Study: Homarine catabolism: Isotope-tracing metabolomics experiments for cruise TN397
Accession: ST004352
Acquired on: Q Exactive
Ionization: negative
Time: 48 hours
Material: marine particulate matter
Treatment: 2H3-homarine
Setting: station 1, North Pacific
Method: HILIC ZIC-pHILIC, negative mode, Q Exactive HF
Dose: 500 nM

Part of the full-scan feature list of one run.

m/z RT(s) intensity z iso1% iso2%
103.029 1329 4.8e4 - - -
119.043 1329 4.4e4 - - -
135.944 1330 2.4e5 - - -
228.070 1330 6.2e4 - - -
109.941 1330 5.5e4 - - -
119.048 1332 4.4e4 - - -
61.027 1333 1.0e5 - - -
121.003 1333 4.5e4 - - -
239.105 1333 4.4e4 - - -
137.071 1333 4.4e4 - - -
61.009 1335 1.9e5 - - -
61.036 1335 8.6e4 - - -
96.044 1336 8.1e4 - - -
61.017 1337 3.8e5 - - -
61.003 1337 1.3e5 - - -
124.059 1337 5.2e4 - - -
199.073 1337 4.5e4 - - -
114.055 1338 5.6e4 - - -
91.031 1338 5.3e4 - - -
137.940 1339 1.1e5 - - -
122.071 1339 5.4e4 - - -
192.077 1339 5.3e4 - - -
226.073 1339 4.7e4 - - -
68.024 1341 5.3e4 - - -
153.066 1341 4.5e4 - - -
211.912 1341 4.3e4 - - -
244.084 1341 4.3e4 - - -
96.032 1341 4.2e4 - - -
109.941 1342 4.8e4 - - -
61.115 1343 2.4e5 - - -
61.027 1343 1.1e5 - - -
144.019 1343 5.1e4 - - -
107.037 1344 8.5e4 - - -
139.062 1344 5.3e4 - - -
228.089 1346 9.5e4 - - -
182.046 1346 4.1e4 - - -
108.027 1346 4.0e4 - - -
146.046 1347 5.6e4 - - -
124.014 1348 5.0e4 - - -
61.001 1349 1.7e5 - - -
191.975 1349 4.2e4 - - -
174.041 1349 4.1e4 - - -
89.013 1350 2.5e5 - - -
232.084 1350 6.6e4 - - -
241.084 1350 6.2e4 - - -
199.073 1350 5.5e4 - - -
135.055 1351 1.8e5 - - -
165.066 1351 4.6e4 - - -
211.074 1352 6.2e4 - - -
230.105 1352 5.4e4 - - -
100.998 1353 4.6e4 - - -
188.094 1353 5.1e4 - - -
112.984 1353 4.1e4 - - -
272.925 1354 7.8e4 - - -
103.029 1354 5.3e4 - - -
225.089 1355 6.6e4 - - -
178.073 1355 4.4e4 - - -
205.159 1355 4.0e4 - - -
110.035 1356 4.5e5 - - -
120.019 1356 1.9e5 - - -
172.051 1356 7.5e4 - - -
176.082 1356 6.1e4 - - -
180.041 1356 4.7e4 - - -
114.055 1356 4.0e4 - - -
202.073 1357 1.7e5 - - -
216.089 1357 1.4e5 - - -
118.004 1357 7.1e4 - - -
214.080 1357 7.0e4 - - -
121.059 1357 5.4e4 - - -
96.976 1357 4.9e4 - - -
131.043 1357 4.8e4 - - -
108.032 1357 4.7e4 - - -
164.057 1357 4.4e4 - - -
220.084 1357 4.1e4 - - -
61.036 1358 1.2e5 - - -
213.074 1358 9.5e4 - - -
103.039 1358 4.9e4 - - -
170.047 1358 4.4e4 - - -
215.094 1358 4.0e4 - - -
87.008 1359 2.4e5 - - -
61.027 1359 8.3e4 - - -
80.024 1359 6.5e4 - - -
88.039 1360 5.5e4 - - -
229.084 1360 4.4e4 - - -
61.001 1361 3.9e5 - - -
181.072 1361 4.5e4 - - -
117.055 1361 4.1e4 - - -
117.020 1362 1.3e5 - - -
218.068 1362 5.0e4 - - -
164.065 1363 6.5e4 - - -
194.057 1364 4.4e4 - - -
61.010 1366 1.1e5 - - -
164.057 1366 4.0e4 - - -
190.918 1367 5.8e4 - - -
226.875 1367 4.3e4 - - -
93.020 1367 4.0e4 - - -
146.046 1368 6.7e4 - - -
114.055 1368 4.3e4 - - -
61.009 1369 1.8e5 - - -
226.073 1369 4.6e4 - - -
99.008 1370 5.8e4 - - -
206.068 1370 5.5e4 - - -
100.998 1370 4.7e4 - - -
61.998 1371 9.7e4 - - -
61.036 1371 8.7e4 - - -
115.006 1371 6.3e4 - - -
217.073 1372 5.7e4 - - -
199.073 1372 4.5e4 - - -
61.027 1373 7.8e4 - - -
192.077 1373 4.8e4 - - -
116.034 1374 1.0e5 - - -
93.028 1374 7.5e4 - - -
139.062 1374 4.7e4 - - -
99.019 1375 4.5e5 - - -
94.004 1375 1.6e5 - - -
124.014 1375 5.6e4 - - -
96.032 1375 4.8e4 - - -
135.038 1376 5.3e4 - - -
211.073 1377 4.0e4 - - -
61.002 1378 2.2e5 - - -
61.009 1378 1.6e5 - - -
84.044 1378 4.4e4 - - -
111.055 1379 4.0e5 - - -
213.074 1379 6.9e4 - - -
83.032 1379 4.7e4 - - -
164.057 1379 3.9e4 - - -
111.019 1380 3.9e5 - - -
155.035 1380 4.1e4 - - -
168.077 1380 4.0e4 - - -
153.041 1380 3.9e4 - - -
110.024 1381 1.7e5 - - -
61.037 1381 5.5e4 - - -
169.051 1381 5.3e4 - - -
82.960 1381 5.0e4 - - -
170.056 1381 4.2e4 - - -
150.030 1382 1.7e5 - - -
93.020 1382 4.5e4 - - -
131.035 1383 4.5e5 - - -
217.073 1383 5.8e4 - - -
145.040 1383 4.5e4 - - -
103.029 1383 4.2e4 - - -
106.016 1383 4.2e4 - - -
165.066 1383 4.1e4 - - -
163.051 1383 4.0e4 - - -
119.024 1383 2.6e5 - - -
210.078 1383 4.5e4 - - -
169.061 1383 4.1e4 - - -
61.115 1384 2.1e5 - - -
208.950 1384 5.4e4 - - -
191.975 1386 5.8e4 - - -
220.084 1387 5.1e4 - - -
61.027 1388 8.1e4 - - -
68.024 1388 7.8e4 - - -
76.990 1389 2.9e5 - - -
117.020 1389 1.1e5 - - -
214.081 1389 7.0e4 - - -
207.088 1389 6.2e4 - - -
185.046 1389 5.8e4 - - -
121.003 1389 4.6e4 - - -
143.071 1389 4.5e4 - - -
196.062 1389 4.2e4 - - -
144.019 1389 4.0e4 - - -
108.044 1390 5.5e4 - - -
199.062 1390 5.4e4 - - -
207.953 1390 5.0e4 - - -
138.914 1390 4.4e4 - - -
144.975 1392 4.3e4 - - -
94.992 1393 2.4e5 - - -
61.998 1393 1.1e5 - - -
96.027 1393 6.3e4 - - -
115.006 1394 4.3e4 - - -
61.009 1396 1.4e5 - - -
192.972 1396 6.2e4 - - -
139.014 1397 5.8e4 - - -
61.001 1398 2.9e5 - - -
61.036 1398 7.2e4 - - -
174.941 1398 4.2e4 - - -
161.083 1398 4.2e4 - - -
128.046 1398 4.0e4 - - -
114.055 1398 3.9e4 - - -
107.037 1399 5.8e4 - - -
207.088 1399 5.4e4 - - -
61.017 1400 4.0e5 - - -
143.071 1400 4.7e4 - - -
148.961 1401 4.3e5 - - -
94.992 1403 2.9e5 - - -
206.068 1403 4.2e4 - - -
132.983 1404 4.1e5 - - -
213.074 1405 8.0e4 - - -
214.081 1406 7.0e4 - - -
97.028 1406 4.3e4 - - -
93.020 1409 6.1e4 - - -
176.082 1409 4.7e4 - - -
227.058 1409 4.1e4 - - -
61.027 1411 1.0e5 - - -
129.030 1412 1.3e5 - - -
214.080 1412 9.3e4 - - -
110.024 1413 1.4e5 - - -
61.036 1414 8.9e4 - - -
199.062 1414 4.5e4 - - -
115.006 1414 4.4e4 - - -
68.024 1415 5.3e4 - - -
153.066 1415 4.6e4 - - -
61.010 1416 9.7e4 - - -
61.998 1416 7.5e4 - - -
191.975 1416 4.4e4 - - -
94.992 1417 3.1e5 - - -
121.029 1417 2.4e5 - - -
154.025 1417 5.3e4 - - -
80.024 1417 5.1e4 - - -
92.966 1417 4.5e4 - - -
198.023 1417 4.2e4 - - -
99.044 1417 4.0e4 - - -
190.918 1418 5.4e4 - - -
185.083 1419 4.4e4 - - -
138.038 1419 4.1e4 - - -
61.027 1420 9.0e4 - - -
127.039 1421 4.1e4 - - -
181.073 1423 5.2e4 - - -
103.014 1423 4.0e4 - - -
110.037 1423 3.9e4 - - -
141.030 1424 1.2e5 - - -
111.019 1426 4.1e5 - - -
87.027 1426 4.5e4 - - -
147.056 1426 4.0e4 - - -
162.078 1429 4.2e4 - - -
96.008 1430 3.6e5 - - -
94.992 1430 2.9e5 - - -
168.077 1430 5.4e4 - - -
196.072 1430 4.7e4 - - -
208.073 1430 3.9e4 - - -
114.055 1432 4.7e4 - - -
80.024 1432 4.2e4 - - -
100.022 1432 4.2e4 - - -
117.055 1432 4.0e4 - - -
119.024 1434 3.1e5 - - -
61.004 1435 8.8e4 - - -
112.984 1435 4.5e4 - - -
124.039 1437 7.0e4 - - -
151.025 1437 4.3e4 - - -
61.001 1438 2.8e5 - - -
121.029 1438 2.6e5 - - -
61.009 1438 1.4e5 - - -
208.950 1438 4.8e4 - - -
144.029 1438 4.6e4 - - -
93.019 1438 4.6e4 - - -
111.008 1438 4.4e4 - - -
126.066 1438 4.3e4 - - -
200.057 1438 4.1e4 - - -
113.023 1439 5.9e4 - - -
61.036 1440 1.0e5 - - -
168.077 1440 5.1e4 - - -
219.088 1440 4.1e4 - - -
61.998 1441 9.4e4 - - -
83.993 1441 6.0e4 - - -
121.040 1442 4.9e5 - - -
115.029 1442 5.1e4 - - -
84.021 1442 4.6e4 - - -
220.084 1442 4.5e4 - - -
218.068 1443 4.0e4 - - -
61.004 1444 7.8e4 - - -
179.046 1445 4.0e4 - - -
109.014 1446 6.5e4 - - -
114.030 1446 4.8e4 - - -
132.029 1446 4.5e4 - - -
87.027 1446 4.0e4 - - -
244.084 1446 3.9e4 - - -
112.039 1447 1.9e5 - - -
207.953 1447 4.3e4 - - -
111.055 1448 3.3e5 - - -
116.034 1448 1.1e5 - - -
108.044 1448 7.9e4 - - -
172.051 1448 5.2e4 - - -
118.004 1448 4.9e4 - - -
206.068 1448 4.3e4 - - -
94.992 1449 3.3e5 - - -
100.998 1449 5.4e4 - - -
84.044 1449 4.5e4 - - -
166.025 1449 4.3e4 - - -
163.051 1450 6.3e4 - - -
192.041 1450 4.6e4 - - -
162.078 1450 4.2e4 - - -
80.013 1450 4.0e4 - - -
120.971 1451 5.3e4 - - -
143.070 1453 5.5e4 - - -
98.043 1453 4.8e4 - - -
127.039 1453 4.4e4 - - -
125.071 1454 5.9e4 - - -
164.082 1454 4.9e4 - - -
184.072 1454 4.4e4 - - -
61.036 1456 8.2e4 - - -
158.035 1456 7.5e4 - - -
135.038 1456 6.1e4 - - -
172.051 1456 5.0e4 - - -
228.089 1456 4.2e4 - - -
139.062 1456 4.1e4 - - -
87.008 1457 4.2e5 - - -
94.029 1457 3.1e5 - - -
123.008 1457 6.5e4 - - -
61.988 1457 6.4e4 - - -
88.003 1458 2.6e5 - - -
126.066 1458 4.7e4 - - -
199.062 1458 4.5e4 - - -
102.055 1459 9.6e4 - - -
96.044 1459 7.2e4 - - -
208.950 1459 3.9e4 - - -
96.976 1459 5.1e4 - - -
106.016 1460 4.0e4 - - -
123.019 1461 3.3e5 - - -
91.031 1464 5.3e4 - - -
207.088 1464 4.5e4 - - -
108.039 1464 4.3e4 - - -
75.019 1465 4.9e4 - - -
114.055 1465 4.6e4 - - -
61.017 1466 4.2e5 - - -
61.002 1466 1.6e5 - - -
93.020 1466 5.0e4 - - -
61.115 1467 2.2e5 - - -
61.027 1467 7.4e4 - - -
176.065 1467 4.1e4 - - -
77.013 1467 3.9e4 - - -
142.061 1468 6.8e4 - - -
122.043 1468 4.6e4 - - -
138.913 1469 5.9e4 - - -
71.024 1469 5.0e4 - - -
104.034 1470 4.1e4 - - -
186.078 1471 5.1e4 - - -
153.049 1471 4.1e4 - - -
61.998 1472 8.8e4 - - -
127.039 1472 4.6e4 - - -
100.003 1473 3.3e5 - - -
129.030 1473 2.3e5 - - -
96.027 1473 6.9e4 - - -
169.061 1473 5.4e4 - - -
206.057 1473 4.3e4 - - -
185.046 1473 4.0e4 - - -
83.032 1475 5.4e4 - - -
87.019 1476 2.4e5 - - -
116.024 1476 1.6e5 - - -
117.045 1476 5.2e4 - - -
87.008 1477 4.0e5 - - -
61.002 1477 3.2e5 - - -
61.036 1477 8.9e4 - - -
124.014 1477 8.6e4 - - -
114.055 1477 5.0e4 - - -
68.024 1477 4.8e4 - - -
115.006 1477 3.9e4 - - -
115.014 1478 1.9e5 - - -
209.068 1478 5.0e4 - - -
111.055 1479 3.7e5 - - -
120.019 1479 2.3e5 - - -
135.067 1479 6.4e4 - - -
77.013 1479 5.0e4 - - -
76.969 1479 4.0e4 - - -
173.083 1480 6.0e4 - - -
91.031 1480 5.3e4 - - -
200.057 1480 5.0e4 - - -
158.016 1480 4.4e4 - - -
165.077 1481 6.3e4 - - -
176.057 1481 5.3e4 - - -
164.082 1481 4.8e4 - - -
159.040 1481 4.4e4 - - -
135.038 1482 5.7e4 - - -
174.941 1482 5.3e4 - - -
112.998 1483 2.3e5 - - -
100.039 1483 2.2e5 - - -
87.027 1483 5.1e4 - - -
190.918 1483 5.1e4 - - -
232.084 1483 4.9e4 - - -
199.062 1484 3.9e4 - - -
61.998 1485 9.2e4 - - -
166.025 1485 4.6e4 - - -
207.953 1485 4.0e4 - - -
157.061 1485 4.0e4 - - -
147.056 1486 5.5e4 - - -
122.043 1487 5.1e4 - - -
226.869 1487 4.0e4 - - -
71.013 1488 1.4e5 - - -
63.999 1488 6.9e4 - - -
114.019 1489 4.9e5 - - -
72.992 1489 4.3e5 - - -
84.027 1489 1.9e5 - - -
128.034 1489 1.6e5 - - -
228.070 1489 7.4e4 - - -
132.029 1489 5.7e4 - - -
112.022 1489 5.4e4 - - -
88.987 1489 5.4e4 - - -
85.003 1490 3.9e5 - - -
123.019 1490 3.3e5 - - -
61.988 1490 7.0e4 - - -
157.025 1490 5.3e4 - - -
71.024 1490 5.0e4 - - -
192.041 1490 4.2e4 - - -
61.002 1491 4.1e5 - - -
117.045 1491 4.0e4 - - -
112.051 1492 7.2e4 - - -
142.040 1492 5.9e4 - - -
168.077 1492 5.4e4 - - -
106.016 1492 5.1e4 - - -
119.024 1493 4.3e5 - - -
